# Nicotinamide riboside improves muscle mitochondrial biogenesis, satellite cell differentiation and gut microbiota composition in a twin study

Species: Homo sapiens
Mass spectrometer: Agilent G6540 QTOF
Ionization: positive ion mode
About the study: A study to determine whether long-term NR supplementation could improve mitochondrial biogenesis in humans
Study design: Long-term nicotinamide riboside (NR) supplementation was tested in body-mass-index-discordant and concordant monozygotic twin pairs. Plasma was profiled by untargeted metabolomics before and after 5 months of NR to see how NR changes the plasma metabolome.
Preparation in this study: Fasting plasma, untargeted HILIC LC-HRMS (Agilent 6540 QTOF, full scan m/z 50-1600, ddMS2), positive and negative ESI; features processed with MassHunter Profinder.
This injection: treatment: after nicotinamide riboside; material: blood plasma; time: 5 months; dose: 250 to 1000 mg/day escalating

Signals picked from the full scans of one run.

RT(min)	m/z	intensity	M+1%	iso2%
6.31	342.063	3.1e3	-	-
6.31	191.114	2.9e3	-	-
6.31	410.050	2.9e3	37	-
6.31	492.127	2.7e3	-	-
6.31	159.149	2.6e3	-	-
6.31	478.036	2.6e3	21	-
6.32	191.040	2.6e3	-	-
6.36	122.081	2.0e4	-	-
6.36	106.050	5.2e3	-	-
6.37	188.176	2.7e3	-	-
6.41	258.111	5.4e4	9	2
6.41	368.999	4.0e3	-	-
6.42	133.061	3.3e4	5	-
6.42	479.072	3.1e3	29	-
6.42	87.055	2.6e3	-	-
6.43	315.080	1.5e4	12	3
6.43	714.001	2.5e3	-	-
6.45	293.099	1.5e5	11	2
6.45	347.017	3.2e4	16	-
6.45	160.060	3.8e3	-	-
6.45	147.113	3.3e3	18	-
6.46	346.010	1.3e4	-	-
6.46	693.027	1.2e4	-	-
6.46	1037.026	4.2e3	-	-
6.46	691.020	3.2e3	-	-
6.47	692.019	9.5e3	-	-
6.47	1038.029	7.8e3	87	36
6.49	170.093	6.9e4	9	1
6.49	694.029	3.3e3	36	-
6.50	124.087	5.0e3	9	-
6.50	1060.010	2.4e3	83	-
6.51	715.008	3.1e3	-	-
6.54	148.061	9.7e3	-	-
6.55	176.103	1.4e5	6	1
6.55	159.076	2.9e4	8	1
6.55	522.112	4.3e3	-	-
6.56	521.105	2.7e3	-	-
6.57	219.098	3.7e3	-	-
6.58	203.150	1.6e4	10	-
6.74	217.082	1.9e4	13	2
6.87	175.144	4.5e3	-	-
6.95	189.160	5.6e3	15	-
6.98	156.077	2.2e5	7	-
6.98	110.071	1.1e4	9	-
6.98	178.059	4.8e3	-	-
7.00	161.128	1.2e4	-	-
7.03	189.135	3.0e3	-	-
7.07	170.093	1.0e5	10	1
7.14	197.101	2.8e3	-	-
7.15	175.119	1.6e5	7	1
7.29	147.113	9.8e4	7	-
7.29	130.086	1.4e4	10	-
7.35	133.097	4.5e4	6	-
7.35	116.070	1.3e4	6	-
7.35	115.086	4.9e3	-	-
7.46	276.119	2.7e3	-	-
7.56	355.011	2.4e3	-	-
7.61	151.035	6.6e3	17	20
7.69	349.018	1.0e4	11	34
7.91	241.032	7.1e3	-	-
7.94	263.088	3.1e3	-	-
7.95	293.098	2.2e4	13	-
8.14	167.013	9.3e3	7	-
8.15	125.986	7.6e3	-	-
8.15	255.945	6.5e3	-	-
8.15	214.918	4.6e3	-	-
8.40	420.007	2.7e3	-	-
10.37	436.342	2.9e3	-	-
10.58	192.139	3.3e3	-	-
10.60	383.399	2.5e3	-	-
10.61	391.284	7.2e3	-	-
10.66	195.123	4.7e3	-	-
10.70	663.454	7.6e3	50	18
10.70	537.536	2.6e3	43	-
10.72	565.566	2.6e3	43	-
11.01	604.385	5.1e3	-	-
11.48	336.323	3.1e3	-	-
12.43	604.385	6.3e3	43	-
